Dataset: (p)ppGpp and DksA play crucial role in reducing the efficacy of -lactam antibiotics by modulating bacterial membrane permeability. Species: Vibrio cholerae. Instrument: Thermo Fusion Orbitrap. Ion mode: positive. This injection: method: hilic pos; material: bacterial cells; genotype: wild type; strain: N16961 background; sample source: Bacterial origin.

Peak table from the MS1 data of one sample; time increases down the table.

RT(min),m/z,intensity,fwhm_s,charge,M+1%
5.32,300.7534,7.0e3,12,-,-
5.32,284.8054,6.9e3,30,-,-
5.32,318.7248,6.9e3,11,-,-
5.35,230.0958,1.3e4,9,-,-
5.35,692.5124,1.0e4,28,-,-
5.35,309.2466,8.8e3,34,-,-
5.35,226.8208,8.0e3,16,-,-
5.38,408.7616,4.0e4,14,-,-
5.38,468.7176,2.6e4,14,-,-
5.38,482.6943,2.3e4,12,-,-
5.38,162.1125,2.0e4,9,-,-
5.38,300.2779,1.7e4,7,-,-
5.38,188.1281,1.4e4,11,-,-
5.38,152.1070,1.4e4,9,-,-
5.38,526.6760,1.1e4,11,-,-
5.38,134.0813,9.8e3,11,-,-
5.38,306.8341,7.7e3,12,-,-
5.41,285.0136,8.9e4,7,-,-
5.41,322.9695,8.4e4,7,-,-
5.41,318.8551,6.7e4,12,-,-
5.41,306.9956,3.2e4,7,-,-
5.41,323.8921,2.7e4,11,-,-
5.41,269.0397,2.5e4,7,-,-
5.41,361.2163,2.2e4,11,-,-
5.41,614.7211,1.8e4,7,-,-
5.41,406.1112,1.0e4,7,-,-
5.41,690.6508,9.4e3,7,-,-
5.41,454.8348,8.6e3,7,-,-
5.41,300.8686,7.8e3,7,-,-
5.41,525.2810,6.7e3,9,-,-
5.41,155.0815,6.7e3,11,-,-
5.41,144.1384,6.6e3,27,-,-
5.44,244.9225,7.3e4,11,-,-
5.44,408.9161,6.1e4,7,-,-
5.44,446.8718,5.4e4,7,-,-
5.44,450.8820,5.2e4,7,-,-
5.44,280.8992,4.7e4,11,-,-
5.44,666.8077,4.2e4,7,-,-
5.44,298.8706,3.8e4,12,-,-
5.44,412.9260,3.6e4,7,-,-
5.44,468.8537,3.6e4,7,-,-
5.44,556.7624,3.2e4,9,-,-
5.44,540.7884,3.2e4,7,-,-
5.44,430.8980,2.9e4,7,-,-
5.44,226.0023,2.5e4,7,-,-
5.44,194.9456,2.4e4,11,-,-
5.44,190.9927,2.4e4,7,-,-
5.44,558.7599,2.3e4,7,-,-
5.44,282.8964,2.1e4,11,-,-
5.44,542.7859,2.1e4,7,-,-
5.44,208.9648,1.8e4,7,-,-
5.44,269.1608,1.7e4,9,-,-
5.44,524.8145,1.6e4,7,-,-
5.44,616.7183,1.5e4,7,-,-
5.44,632.6923,1.4e4,7,-,-
5.44,630.6948,1.3e4,7,-,-
5.44,228.9486,1.3e4,9,-,-
5.44,416.8789,1.3e4,7,-,-
5.44,246.9207,1.2e4,7,-,-
5.44,307.9182,1.2e4,7,-,-
5.44,304.8784,9.8e3,9,-,-
5.44,113.0710,7.3e3,55,-,-
5.44,598.7470,7.3e3,7,-,-
5.44,139.0696,6.5e3,16,-,-
5.44,248.1857,6.4e3,45,-,-
5.47,517.1431,7.7e4,9,1,19
5.47,199.1805,6.5e4,278,1,14
5.47,479.1872,6.2e4,9,-,-
5.47,336.8266,6.0e4,12,-,-
5.47,277.0619,4.5e4,7,-,-
5.47,392.7876,3.8e4,12,-,-
5.47,410.7591,3.7e4,12,-,-
5.47,384.1532,3.7e4,9,-,-
5.47,320.8526,3.5e4,12,-,-
5.47,394.7850,3.1e4,12,-,-
5.47,130.0499,2.9e4,12,-,-
5.47,118.1227,2.2e4,36,-,-
5.47,302.8812,2.0e4,11,-,-
5.47,138.0550,1.9e4,9,-,-
5.47,361.8480,1.8e4,11,-,-
5.47,422.1090,1.4e4,9,-,-
5.47,283.1653,1.2e4,16,-,-
5.47,338.8245,1.1e4,11,-,-
5.47,189.1234,1.1e4,7,-,-
5.47,339.1318,1.1e4,12,-,-
5.47,345.8741,1.1e4,9,-,-
5.47,378.8110,9.4e3,11,-,-
5.47,264.9253,9.1e3,7,-,-
5.47,278.1963,8.7e3,16,-,-
5.47,213.1234,8.3e3,9,-,-
5.47,268.8783,8.2e3,9,-,-
5.47,290.8602,7.0e3,11,-,-
5.50,130.0863,4.9e4,9,-,-
5.50,74.0238,2.6e4,7,-,-
5.50,106.0500,2.1e4,12,-,-
5.50,223.9722,2.0e4,12,-,-
5.50,88.0394,1.9e4,11,-,-
5.50,558.6241,1.7e4,28,-,-
5.50,376.8136,1.3e4,11,-,-
5.50,417.2344,1.2e4,16,-,-
5.50,556.6269,9.4e3,11,-,-
5.50,450.7462,9.0e3,11,-,-
5.50,301.1758,8.5e3,11,-,-
5.50,212.1758,7.4e3,11,-,-
5.50,107.0856,6.1e3,34,-,-
5.53,198.0873,3.5e4,9,-,-
5.53,193.9980,3.5e4,9,-,-
5.53,188.8252,3.0e4,16,-,-
5.53,452.6075,1.7e4,11,-,-
5.53,297.9048,1.5e4,11,-,-
5.53,172.8514,1.2e4,28,-,-
5.53,170.1288,1.1e4,44,-,-
5.53,562.4829,1.1e4,27,-,-
5.53,252.1806,1.1e4,273,-,-
5.53,347.7357,9.3e3,27,-,-
5.56,336.6907,7.3e4,14,-,-
5.56,260.7609,6.7e4,30,-,-
5.56,334.6934,5.0e4,28,-,-
5.56,215.1390,4.7e4,23,-,-
5.56,338.6880,4.6e4,28,-,-
5.56,320.7167,4.5e4,30,-,-
5.56,186.8283,4.1e4,30,-,-
5.56,246.7841,4.1e4,30,-,-
5.56,244.7870,3.8e4,30,-,-
5.56,264.7554,3.6e4,30,-,-
5.56,410.6233,3.6e4,28,-,-
5.56,394.6492,3.5e4,14,-,-
5.56,412.6206,3.2e4,11,-,-
5.56,470.5790,3.2e4,12,-,-
5.56,396.6465,3.1e4,12,-,-
5.56,484.5559,2.5e4,27,-,-
5.56,392.6516,1.9e4,27,-,-
5.56,488.5506,1.7e4,14,-,-
5.56,454.6049,1.6e4,11,-,-
5.56,542.5143,1.6e4,14,-,-
5.56,472.5764,1.5e4,12,-,-
5.56,398.6439,1.5e4,27,-,-
5.56,378.6750,1.3e4,27,-,-
5.56,560.4857,1.2e4,25,-,-
5.56,380.6725,1.2e4,25,-,-
5.56,546.5091,1.2e4,11,-,-
5.56,466.5845,1.2e4,11,-,-
5.56,558.4884,1.2e4,11,-,-
5.56,209.1761,1.1e4,46,-,-
5.56,304.7428,1.1e4,27,-,-
5.56,526.5401,1.1e4,11,-,-
5.56,482.5586,1.0e4,25,-,-
5.56,618.4446,9.8e3,9,-,-
5.56,271.8059,8.6e3,25,-,-
5.56,122.0965,6.7e3,28,-,-
5.59,262.7580,8.0e4,30,-,-
5.59,318.7195,3.3e4,16,-,-
5.59,136.0757,3.1e4,11,-,-
5.59,165.0546,3.1e4,7,-,-
5.59,544.5116,2.2e4,11,-,-
5.59,408.6261,1.9e4,27,-,-
5.59,244.1656,1.9e4,7,-,-
5.59,268.1656,1.7e4,11,-,-
5.59,203.0218,1.4e4,9,-,-
5.59,279.0388,1.1e4,9,-,-
5.59,186.1125,1.1e4,11,-,-
5.59,361.7124,1.1e4,28,-,-
5.59,189.8900,8.7e3,23,-,-
5.59,302.7456,8.4e3,27,-,-
5.59,620.4417,8.2e3,7,-,-
5.59,266.7532,8.0e3,9,-,-
5.59,372.6584,6.8e3,7,-,-
5.59,530.5352,6.5e3,9,-,-
5.62,262.9719,8.3e4,7,-,-
5.62,146.1652,6.8e4,43,1,11
5.62,300.9278,5.0e4,5,-,-
5.62,122.9246,5.0e4,172,-,-
5.62,374.8603,3.4e4,5,-,-
5.62,284.9539,3.0e4,12,-,-
5.62,246.9979,2.7e4,5,-,-
5.62,376.8581,1.8e4,11,-,-
5.62,148.0393,1.5e4,9,-,-
5.62,141.0053,1.4e4,46,-,-
5.62,314.2173,1.2e4,62,-,-
5.62,216.2201,9.0e3,27,-,-
5.62,421.6683,6.5e3,9,-,-
5.62,226.1802,6.3e3,12,-,-
5.65,206.0482,9.0e4,7,-,-
5.65,191.9824,4.5e4,7,-,-
5.65,322.9695,4.4e4,7,-,-
5.65,285.0136,4.3e4,9,-,-
5.65,99.0918,3.5e4,9,-,-
5.65,220.1656,3.1e4,7,-,-
5.65,98.9755,2.3e4,52,-,-
5.65,200.0684,2.0e4,7,-,-
5.65,306.9955,1.5e4,7,-,-
5.65,134.1176,1.5e4,7,-,-
5.65,220.1544,1.3e4,7,-,-
5.65,396.9022,1.3e4,7,-,-
5.65,127.0867,1.1e4,62,-,-
5.65,142.0863,1.0e4,12,-,-
5.65,319.9159,7.8e3,11,-,-
5.65,349.0895,7.0e3,12,-,-
5.65,139.0754,6.8e3,18,-,-
5.65,686.4082,6.7e3,9,-,-
